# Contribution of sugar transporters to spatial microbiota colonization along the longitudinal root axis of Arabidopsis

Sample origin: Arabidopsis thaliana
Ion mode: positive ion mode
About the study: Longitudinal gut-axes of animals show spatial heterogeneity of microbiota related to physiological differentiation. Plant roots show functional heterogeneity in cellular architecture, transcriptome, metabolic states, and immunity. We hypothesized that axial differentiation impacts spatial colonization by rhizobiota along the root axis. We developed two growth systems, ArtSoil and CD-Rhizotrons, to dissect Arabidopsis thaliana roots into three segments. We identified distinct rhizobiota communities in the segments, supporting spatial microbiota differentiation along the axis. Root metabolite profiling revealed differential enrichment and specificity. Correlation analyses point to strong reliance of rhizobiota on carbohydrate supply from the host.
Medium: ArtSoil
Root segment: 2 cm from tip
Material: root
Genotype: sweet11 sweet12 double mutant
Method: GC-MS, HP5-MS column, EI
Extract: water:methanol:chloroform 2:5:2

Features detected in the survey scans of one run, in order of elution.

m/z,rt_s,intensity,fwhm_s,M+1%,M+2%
102.0,895,1.8e3,3,-,-
202.1,895,4.3e3,2,-,-
328.1,896,1.8e3,2,-,-
179.0,897,2.2e3,2,-,-
280.1,897,3.4e3,2,-,-
333.1,897,1.1e3,2,-,-
299.2,898,1.6e3,2,-,-
204.0,900,2.8e3,3,-,-
205.1,901,8.7e3,2,23,-
244.0,901,4.7e3,2,23,-
129.0,901,2.1e3,3,-,-
157.0,901,1.6e3,3,-,-
217.1,901,7.0e3,3,-,-
307.1,901,2.0e3,2,33,30
188.0,904,1.1e3,3,-,-
319.1,905,1.7e3,2,30,30
333.1,905,4.7e3,3,-,-
160.0,905,2.0e3,2,-,-
334.1,905,1.8e3,2,-,-
332.1,906,5.8e3,2,-,-
205.1,906,3.1e3,4,-,-
191.0,906,2.8e3,3,-,-
218.0,906,1.7e3,2,-,-
207.0,908,8.3e3,3,23,16
326.9,908,2.1e3,2,35,-
460.9,908,1.8e3,2,37,-
324.9,908,1.4e3,2,-,-
417.0,908,1.2e3,2,35,-
264.9,908,1.1e3,3,-,-
96.0,908,1.1e3,11,-,-
503.1,908,9.0e3,2,46,-
429.1,908,8.7e3,2,39,27
355.1,908,8.4e3,2,33,27
341.0,908,6.6e3,2,37,25
415.0,908,3.4e3,2,45,-
505.1,908,3.0e3,2,47,20
266.9,908,2.2e3,2,26,-
295.1,908,2.1e3,2,-,-
398.9,908,1.4e3,2,-,-
401.0,908,1.6e3,3,-,-
474.9,908,1.3e3,2,44,-
361.1,910,1.6e3,2,38,-
217.1,910,4.8e3,3,-,-
229.0,914,1.1e3,3,-,-
331.0,914,1.1e3,4,-,-
96.0,916,1.3e3,12,-,-
219.0,917,1.4e3,3,-,-
246.0,917,1.4e3,2,27,-
292.1,919,1.5e3,3,-,-
333.1,919,1.7e3,2,-,-
319.1,919,1.6e3,2,-,-
305.1,920,1.2e3,5,-,-
205.0,920,4.2e3,2,-,-
218.1,920,2.6e3,2,-,-
361.1,920,1.7e3,2,37,21
217.1,920,9.3e3,2,-,-
191.1,920,8.1e3,2,18,13
189.0,920,1.8e3,2,-,-
206.0,920,1.4e3,2,-,-
157.0,923,1.2e3,2,-,-
291.1,923,1.7e3,2,-,-
247.0,923,1.2e3,2,-,-
66.9,926,1.5e3,30,-,-
293.2,926,7.1e3,2,31,11
237.0,926,1.3e3,2,23,-
211.0,928,3.1e3,1,19,-
243.0,928,2.3e3,2,-,-
340.0,928,1.6e3,2,-,-
201.1,929,1.6e3,5,-,-
332.0,929,1.1e3,2,-,-
230.1,931,1.5e3,2,-,-
161.1,931,2.5e3,2,-,-
116.0,931,5.2e3,2,-,-
101.0,932,2.6e3,3,-,-
361.1,932,2.3e3,2,34,18
160.0,932,2.0e3,2,-,-
103.0,933,7.3e3,4,-,-
191.0,933,3.8e3,3,24,-
157.0,933,2.5e3,2,-,-
190.0,933,1.5e3,2,-,-
308.0,933,1.4e3,2,-,-
333.1,933,8.6e3,2,32,18
189.0,933,4.8e3,2,-,-
277.1,933,4.0e3,2,-,-
204.1,933,3.9e3,2,-,-
307.1,933,3.6e3,2,-,-
206.1,933,3.4e3,2,-,-
359.1,933,2.9e3,2,-,-
331.1,933,2.5e3,2,-,-
229.0,933,2.2e3,2,-,-
291.1,933,1.6e3,2,-,-
278.0,933,1.3e3,2,-,-
220.0,933,1.1e3,2,-,-
305.1,933,9.7e3,2,-,-
306.1,933,3.8e3,2,-,-
245.0,933,1.2e3,3,-,-
433.1,933,2.9e3,2,45,-
435.2,933,1.9e3,2,-,-
360.1,933,1.2e3,2,-,-
345.0,933,1.2e3,2,-,-
